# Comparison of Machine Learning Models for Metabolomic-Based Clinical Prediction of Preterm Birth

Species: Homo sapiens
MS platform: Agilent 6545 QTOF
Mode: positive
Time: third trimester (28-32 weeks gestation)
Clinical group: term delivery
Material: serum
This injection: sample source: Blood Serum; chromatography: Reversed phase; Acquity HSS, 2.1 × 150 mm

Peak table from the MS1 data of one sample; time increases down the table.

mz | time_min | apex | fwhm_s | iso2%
652.882 | 4.68 | 7.5e2 | 13 | -
531.802 | 4.68 | 6.9e2 | 14 | -
587.836 | 4.68 | 6.2e2 | 13 | -
207.098 | 4.69 | 4.0e3 | 5 | -
233.114 | 4.69 | 1.1e3 | 3 | -
279.119 | 4.69 | 9.3e2 | 4 | -
420.293 | 4.69 | 6.0e2 | 3 | -
719.408 | 4.69 | 2.1e3 | 17 | -
728.413 | 4.69 | 1.8e3 | 11 | -
699.440 | 4.69 | 1.5e3 | 13 | -
672.376 | 4.69 | 7.0e2 | 17 | -
716.409 | 4.69 | 6.2e2 | 14 | -
261.156 | 4.70 | 7.5e2 | 3 | -
244.084 | 4.70 | 6.7e2 | 4 | -
257.135 | 4.70 | 1.9e3 | 4 | -
471.736 | 4.70 | 1.1e3 | 3 | -
169.086 | 4.70 | 6.4e2 | 4 | -
163.549 | 4.71 | 4.3e3 | 3 | -
267.120 | 4.71 | 4.2e3 | 4 | -
283.151 | 4.71 | 3.2e3 | 6 | -
719.909 | 4.71 | 1.4e3 | 11 | -
211.057 | 4.71 | 1.4e3 | 4 | -
291.081 | 4.71 | 1.2e3 | 4 | -
724.426 | 4.71 | 7.7e2 | 14 | -
213.073 | 4.71 | 7.3e2 | 3 | -
250.143 | 4.71 | 6.9e2 | 3 | -
697.926 | 4.71 | 6.4e2 | 12 | -
750.927 | 4.71 | 6.3e2 | 13 | -
532.302 | 4.71 | 6.3e2 | 11 | -
386.204 | 4.71 | 3.9e3 | 3 | -
143.036 | 4.71 | 2.4e3 | 4 | -
350.224 | 4.71 | 1.7e3 | 13 | -
399.156 | 4.71 | 1.5e3 | 7 | -
774.942 | 4.71 | 1.5e3 | 12 | -
622.355 | 4.71 | 1.1e3 | 20 | -
733.423 | 4.71 | 8.5e2 | 25 | -
427.740 | 4.71 | 8.3e2 | 11 | -
679.885 | 4.71 | 8.2e2 | 12 | -
285.064 | 4.71 | 6.9e2 | 3 | -
626.370 | 4.71 | 6.7e2 | 21 | -
735.921 | 4.71 | 6.4e2 | 15 | -
738.403 | 4.71 | 5.7e2 | 6 | -
569.313 | 4.72 | 3.0e3 | 3 | -
120.080 | 4.72 | 2.6e3 | 3 | -
335.135 | 4.72 | 8.4e2 | 3 | -
805.960 | 4.72 | 8.0e2 | 10 | -
845.489 | 4.72 | 7.3e2 | 18 | -
734.422 | 4.72 | 7.3e2 | 22 | -
143.118 | 4.72 | 7.2e2 | 3 | -
189.056 | 4.72 | 6.6e2 | 3 | -
413.206 | 4.72 | 6.4e2 | 7 | -
784.448 | 4.73 | 1.5e3 | 12 | -
670.881 | 4.73 | 6.9e2 | 16 | -
452.735 | 4.73 | 1.2e3 | 5 | -
727.410 | 4.73 | 1.0e3 | 19 | -
369.197 | 4.73 | 6.5e2 | 11 | -
398.163 | 4.73 | 6.5e2 | 7 | -
216.099 | 4.74 | 7.0e2 | 3 | -
219.098 | 4.75 | 1.5e3 | 4 | -
587.337 | 4.75 | 9.7e2 | 13 | -
697.424 | 4.75 | 8.8e2 | 13 | -
701.788 | 4.75 | 7.3e2 | 3 | -
784.950 | 4.75 | 6.7e2 | 11 | -
677.398 | 4.75 | 3.8e3 | 12 | -
830.476 | 4.75 | 1.9e3 | 14 | -
483.275 | 4.75 | 1.3e3 | 15 | -
608.755 | 4.75 | 1.1e3 | 3 | -
411.495 | 4.75 | 9.7e2 | 3 | -
726.414 | 4.75 | 8.4e2 | 15 | -
238.143 | 4.75 | 7.6e2 | 3 | -
838.977 | 4.75 | 7.2e2 | 13 | -
383.129 | 4.76 | 2.9e3 | 4 | -
839.481 | 4.76 | 1.7e3 | 12 | -
597.765 | 4.76 | 1.3e3 | 3 | -
783.445 | 4.76 | 8.8e2 | 14 | -
642.870 | 4.76 | 8.3e2 | 12 | -
253.140 | 4.76 | 8.0e2 | 8 | -
343.135 | 4.76 | 7.3e2 | 3 | -
424.732 | 4.76 | 6.7e2 | 12 | -
783.947 | 4.76 | 1.8e3 | 11 | -
592.345 | 4.76 | 1.4e3 | 6 | -
917.527 | 4.76 | 7.1e2 | 17 | -
363.478 | 4.77 | 7.1e2 | 3 | -
411.830 | 4.77 | 6.4e2 | 3 | -
726.916 | 4.77 | 6.3e2 | 20 | -
839.982 | 4.77 | 1.3e3 | 11 | -
831.479 | 4.77 | 1.0e3 | 16 | -
781.949 | 4.77 | 6.6e2 | 15 | -
405.758 | 4.78 | 1.6e3 | 12 | -
239.088 | 4.78 | 1.4e3 | 4 | -
391.192 | 4.78 | 1.3e3 | 7 | -
338.161 | 4.78 | 9.7e2 | 3 | -
525.739 | 4.78 | 9.2e2 | 4 | -
126.091 | 4.79 | 1.7e3 | 2 | -
414.234 | 4.79 | 1.3e3 | 20 | -
653.334 | 4.79 | 1.1e3 | 3 | -
861.995 | 4.79 | 7.0e2 | 12 | -
810.503 | 4.79 | 5.9e2 | 8 | -
495.275 | 4.79 | 5.8e2 | 3 | -
846.506 | 4.79 | 4.2e3 | 18 | -
